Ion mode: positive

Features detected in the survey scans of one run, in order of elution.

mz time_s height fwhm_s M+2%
440.348 738 1.1e2 27 -
380.319 738 3.8e1 20 -
528.400 738 1.1e2 19 -
401.278 739 4.4e1 12 -
498.388 739 6.3e1 15 -
484.373 740 1.3e2 13 -
454.365 740 7.1e1 44 -
396.324 741 7.7e1 5 -
572.426 741 5.2e1 5 -
335.275 742 6.9e1 8 -
441.349 742 4.4e1 14 -
379.293 743 5.4e1 3 -
423.324 743 4.2e1 17 -
151.951 743 4.6e1 15 -
396.329 744 5.2e1 7 -
379.302 745 4.5e1 7 -
184.983 745 5.4e1 20 -
141.957 746 3.9e1 10 -
130.006 747 4.6e1 34 -
366.316 748 3.7e1 12 -
512.399 748 3.7e1 19 -
153.948 751 5.0e1 34 -
498.397 752 4.4e1 5 -
600.456 752 3.9e1 3 -
410.341 752 4.6e1 14 -
141.954 752 3.8e1 3 -
141.957 755 4.2e1 3 -
151.949 755 5.0e1 19 -
468.377 756 4.5e1 8 -
454.364 757 4.3e1 7 -
335.273 758 4.1e1 4 -
153.951 758 3.7e1 6 -
182.957 761 5.9e1 7 -
103.504 761 4.6e1 77 -
154.973 761 4.1e1 4 -
528.398 762 6.3e1 20 -
512.404 762 4.7e1 12 -
184.985 762 5.5e1 3 -
396.329 763 4.2e1 9 -
600.456 763 3.7e1 9 -
141.955 764 4.1e1 6 -
556.430 765 5.2e1 28 -
186.961 766 6.0e1 4 -
279.152 767 4.3e1 13 -
228.227 767 4.2e1 24 -
424.351 768 4.2e1 5 -
396.333 769 3.8e1 4 -
512.404 770 5.8e1 4 -
149.021 771 1.3e2 36 -
141.956 771 4.0e1 10 -
151.949 772 5.7e1 11 -
410.347 774 4.4e1 6 -
141.981 774 3.9e1 23 -
454.369 775 4.5e1 10 -
101.069 775 4.2e1 92 -
590.417 776 3.8e1 9 -
153.949 777 4.4e1 22 -
158.000 778 6.4e1 39 -
182.960 779 6.6e1 9 -
484.371 779 5.6e1 6 -
158.959 779 5.4e1 21 -
484.376 780 6.5e1 6 -
468.373 780 5.6e1 12 -
143.961 781 4.5e1 5 -
153.946 782 4.3e1 3 -
614.470 783 4.7e1 14 -
141.957 783 4.2e1 6 -
590.408 784 3.7e1 7 -
157.999 786 5.8e1 8 -
186.969 787 5.5e1 6 -
130.006 788 3.9e1 8 -
228.224 791 4.5e1 4 -
484.376 792 5.9e1 20 -
614.482 792 4.5e1 3 -
512.403 792 3.8e1 5 -
528.403 793 5.0e1 18 -
410.350 793 5.4e1 4 -
335.272 793 3.7e1 15 -
526.420 794 3.8e1 10 -
182.958 795 7.2e1 6 -
658.502 796 4.3e1 7 -
512.393 796 3.9e1 4 -
186.967 797 5.8e1 9 -
366.313 798 3.8e1 15 -
182.960 799 6.3e1 5 -
570.447 799 4.7e1 23 -
165.983 799 3.7e1 17 -
223.987 799 4.6e1 7 -
512.405 800 4.3e1 3 -
484.369 801 5.7e1 7 -
482.388 801 4.1e1 2 -
153.950 802 4.9e1 23 -
143.958 802 5.9e1 45 -
101.069 802 4.8e1 23 -
410.347 803 6.0e1 13 -
454.372 803 4.1e1 12 -
158.962 804 5.2e1 5 -
158.000 804 4.7e1 16 -
438.365 805 3.8e1 9 -
336.319 805 3.8e1 5 -
528.402 806 5.1e1 6 -
223.983 806 4.4e1 17 -
182.960 807 7.5e1 4 -
570.439 807 4.7e1 7 -
396.334 807 3.9e1 9 -
140.993 808 4.9e1 34 -
440.350 809 5.9e1 54 -
482.399 809 3.9e1 9 -
746.547 810 4.0e1 11 -
528.410 811 4.9e1 4 -
702.519 811 5.3e1 11 -
658.506 811 4.6e1 15 -
556.424 812 3.7e1 8 -
746.556 813 5.2e1 4 -
526.424 813 4.8e1 15 -
640.268 814 3.7e1 9 -
151.949 815 5.2e1 28 -
834.591 815 5.0e1 4 -
424.368 816 5.6e1 6 -
454.370 816 4.3e1 5 -
158.962 816 4.3e1 23 -
336.318 817 1.0e2 13 -
186.978 817 5.7e1 6 -
410.352 817 5.7e1 15 -
468.383 817 3.8e1 4 -
528.401 818 4.4e1 7 -
223.987 818 5.2e1 9 -
140.995 818 5.1e1 15 -
572.435 818 4.3e1 8 -
657.282 818 4.1e1 16 -
182.957 820 8.3e1 16 -
151.947 820 5.1e1 2 -
280.260 821 1.3e2 5 -
702.524 821 6.7e1 8 -
438.379 821 4.5e1 11 -
454.373 821 4.4e1 3 -
184.982 821 1.0e2 71 -
112.514 821 3.8e1 5 -
403.224 822 6.8e1 23 -
329.158 822 3.8e1 5 -
484.378 823 7.0e1 19 -
103.504 823 5.1e1 122 -
410.347 825 5.5e1 6 -
468.375 825 4.6e1 13 -
336.316 825 8.2e1 14 -
141.981 826 6.5e1 17 -
158.000 826 4.2e1 19 -
410.355 827 6.3e1 8 -
102.506 828 8.1e1 212 -
186.976 828 6.1e1 26 -
440.347 829 6.2e1 5 -
657.278 830 4.4e1 18 -
113.014 830 5.5e1 40 -
512.404 831 4.5e1 6 -
243.881 831 4.3e1 7 -
424.363 831 6.8e1 16 -
153.949 832 5.4e1 49 -
436.379 832 4.4e1 7 -
703.529 833 5.1e1 11 -
878.624 833 3.8e1 27 -
790.576 833 7.8e1 33 -
834.601 834 5.8e1 14 -
556.430 835 4.2e1 10 -
141.984 836 6.0e1 5 -
746.550 837 9.7e1 29 -
408.355 837 4.4e1 9 -
396.333 837 4.0e1 11 -
454.377 838 5.0e1 4 -
468.372 838 4.4e1 4 -
280.258 838 1.4e2 15 -
438.384 838 7.2e1 7 -
659.505 838 4.5e1 19 -
335.276 838 4.2e1 9 -
445.116 838 3.9e1 6 -
572.434 839 4.4e1 13 -
702.527 840 1.2e2 25 21
263.232 840 5.1e1 23 -
436.383 840 4.3e1 6 -
498.394 841 4.1e1 17 -
182.958 841 8.1e1 21 -
352.315 842 1.0e2 6 -
115.963 842 4.9e1 135 -
452.392 842 8.0e1 17 -
408.360 842 3.8e1 6 -
165.985 842 3.7e1 30 -
438.379 843 8.1e1 5 -
394.336 843 4.3e1 23 -
747.546 843 4.3e1 5 -
482.395 844 8.4e1 10 -
223.986 844 5.1e1 22 -
140.996 844 4.7e1 6 -
496.406 844 4.2e1 6 -
658.500 845 1.3e2 34 -
439.386 845 3.8e1 6 -
466.418 845 3.8e1 4 -
614.473 846 1.4e2 57 -
182.960 846 8.3e1 8 -
482.399 847 9.2e1 7 -
571.447 847 5.1e1 9 -
834.602 847 3.7e1 7 -
